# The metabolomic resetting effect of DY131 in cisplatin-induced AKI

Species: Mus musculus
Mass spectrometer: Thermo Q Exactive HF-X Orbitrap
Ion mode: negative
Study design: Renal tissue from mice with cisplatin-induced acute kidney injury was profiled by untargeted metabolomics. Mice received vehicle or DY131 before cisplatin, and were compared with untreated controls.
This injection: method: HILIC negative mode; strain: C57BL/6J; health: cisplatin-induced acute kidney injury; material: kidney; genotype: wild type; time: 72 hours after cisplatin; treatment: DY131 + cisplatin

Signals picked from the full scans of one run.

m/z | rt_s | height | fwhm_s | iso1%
83.024 | 50 | 2.4e5 | 14 | -
156.990 | 50 | 1.0e5 | 27 | -
121.971 | 50 | 8.8e4 | 8 | -
481.100 | 50 | 6.5e4 | 6 | -
213.149 | 51 | 1.1e5 | 12 | -
889.577 | 51 | 3.4e4 | 5 | -
155.960 | 52 | 1.3e5 | 22 | -
351.963 | 52 | 8.1e4 | 10 | -
768.545 | 52 | 7.8e4 | 6 | -
243.196 | 52 | 5.5e4 | 6 | -
193.008 | 52 | 3.2e4 | 7 | -
169.123 | 53 | 2.3e5 | 6 | -
172.024 | 53 | 2.2e5 | 7 | -
135.044 | 53 | 7.5e4 | 6 | -
241.011 | 53 | 6.6e4 | 5 | -
198.040 | 53 | 5.7e4 | 7 | -
347.962 | 53 | 4.7e4 | 8 | -
404.247 | 53 | 4.0e4 | 5 | -
373.295 | 54 | 1.1e5 | 11 | -
350.965 | 54 | 4.2e4 | 6 | -
186.040 | 54 | 3.5e4 | 5 | -
124.003 | 55 | 1.8e5 | 10 | -
204.050 | 55 | 1.8e5 | 7 | -
736.521 | 55 | 1.4e5 | 4 | -
84.008 | 55 | 9.4e4 | 8 | -
430.242 | 55 | 8.1e4 | 5 | -
192.102 | 55 | 7.7e4 | 5 | -
349.962 | 55 | 6.3e4 | 9 | -
218.030 | 55 | 5.7e4 | 4 | -
153.018 | 55 | 5.6e4 | 5 | -
737.476 | 56 | 6.8e4 | 9 | -
96.959 | 57 | 1.7e5 | 26 | -
384.258 | 57 | 1.2e5 | 5 | -
802.596 | 57 | 1.1e5 | 16 | 40
419.256 | 57 | 7.5e4 | 4 | -
386.274 | 57 | 6.8e4 | 5 | -
211.047 | 57 | 6.5e4 | 4 | -
206.154 | 57 | 6.3e4 | 7 | -
234.080 | 57 | 4.0e4 | 8 | -
136.942 | 58 | 2.1e5 | 15 | -
167.001 | 58 | 2.1e5 | 4 | -
382.242 | 58 | 1.1e5 | 4 | -
804.611 | 58 | 4.3e4 | 5 | -
239.030 | 59 | 1.1e5 | 5 | -
356.226 | 59 | 9.4e4 | 4 | -
482.120 | 60 | 2.7e5 | 8 | -
163.039 | 60 | 1.7e5 | 8 | -
216.014 | 60 | 1.0e5 | 3 | -
787.511 | 60 | 9.8e4 | 17 | -
100.003 | 60 | 9.1e4 | 23 | -
194.012 | 60 | 7.8e4 | 7 | -
226.986 | 60 | 6.4e4 | 14 | -
76.969 | 60 | 3.5e4 | 12 | -
279.047 | 60 | 2.3e5 | 5 | -
845.610 | 60 | 1.7e5 | 16 | -
236.105 | 60 | 1.6e5 | 5 | -
724.524 | 60 | 1.4e5 | 8 | -
221.154 | 60 | 1.2e5 | 4 | -
736.491 | 60 | 1.2e5 | 8 | -
912.576 | 60 | 6.9e4 | 8 | -
215.164 | 60 | 6.2e4 | 11 | -
309.170 | 61 | 2.5e5 | 6 | -
269.212 | 61 | 2.4e5 | 4 | -
164.034 | 61 | 2.3e5 | 7 | -
377.246 | 61 | 1.9e5 | 4 | -
158.008 | 61 | 1.4e5 | 15 | -
116.034 | 61 | 1.2e5 | 22 | -
217.002 | 61 | 1.1e5 | 27 | -
368.262 | 61 | 9.3e4 | 4 | -
228.051 | 61 | 7.7e4 | 4 | -
109.990 | 61 | 7.3e4 | 4 | -
167.118 | 61 | 5.1e4 | 6 | -
71.013 | 61 | 4.7e4 | 7 | -
271.227 | 62 | 2.4e5 | 5 | -
267.196 | 62 | 1.3e5 | 5 | -
243.196 | 62 | 1.2e5 | 11 | -
313.238 | 62 | 5.4e4 | 10 | -
201.025 | 62 | 4.5e4 | 18 | -
874.595 | 63 | 2.3e5 | 22 | 56
241.180 | 63 | 1.9e5 | 10 | -
719.488 | 63 | 1.7e5 | 7 | 49
127.002 | 63 | 9.1e4 | 18 | -
231.941 | 63 | 7.5e4 | 7 | -
342.247 | 64 | 2.2e5 | 8 | 17
890.591 | 64 | 2.0e5 | 20 | -
721.502 | 64 | 1.9e5 | 9 | -
792.579 | 64 | 1.6e5 | 19 | 59
229.944 | 64 | 8.1e4 | 10 | -
191.019 | 64 | 6.3e4 | 12 | -
239.165 | 66 | 1.9e5 | 10 | -
72.008 | 66 | 2.5e4 | 12 | -
124.970 | 67 | 2.6e5 | 18 | -
892.608 | 67 | 2.2e5 | 18 | 61
437.074 | 67 | 4.6e4 | 9 | -
228.990 | 67 | 4.6e4 | 5 | -
107.043 | 67 | 4.4e4 | 16 | -
183.022 | 67 | 3.7e4 | 6 | -
144.066 | 68 | 5.3e4 | 11 | -
339.200 | 68 | 3.9e4 | 15 | -
219.175 | 68 | 2.6e4 | 8 | -
